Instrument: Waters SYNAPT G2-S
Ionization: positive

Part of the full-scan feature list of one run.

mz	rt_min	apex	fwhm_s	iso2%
318.123	11.84	4.1e2	160	-
818.771	11.84	4.0e2	59	-
745.596	11.84	4.0e2	20	-
153.103	11.84	3.7e2	188	-
269.137	11.84	3.5e2	25	-
280.096	11.84	3.2e2	41	-
465.174	11.84	3.0e2	59	-
577.248	11.84	2.3e2	25	-
621.270	11.84	2.3e2	64	-
485.301	11.90	6.9e2	25	-
469.325	11.90	6.2e2	36	-
761.566	11.90	5.6e2	64	-
326.886	11.90	5.5e2	169	-
139.098	11.90	5.4e2	229	-
178.123	11.90	5.4e2	169	-
164.118	11.90	5.2e2	262	-
452.831	11.90	4.8e2	64	-
157.084	11.90	4.3e2	61	-
166.135	11.90	4.1e2	177	-
218.919	11.90	3.6e2	92	-
771.608	11.90	3.1e2	53	-
190.134	11.90	2.8e2	104	-
190.097	11.90	2.8e2	56	-
141.985	11.90	2.8e2	51	-
338.339	11.90	2.5e2	33	-
167.093	11.90	2.4e2	36	-
750.789	11.90	2.3e2	31	-
740.752	11.90	2.3e2	28	-
218.128	11.90	1.7e2	28	-
357.146	11.95	2.2e3	43	-
315.178	11.95	1.1e3	232	-
425.134	11.95	7.0e2	33	-
220.114	11.95	5.2e2	25	-
402.358	11.95	4.3e2	31	-
153.114	11.95	3.8e2	89	-
150.091	11.95	3.3e2	92	-
175.099	11.95	3.2e2	53	-
803.654	11.95	2.8e2	36	-
235.132	11.95	2.1e2	28	-
787.673	11.95	1.6e2	25	-
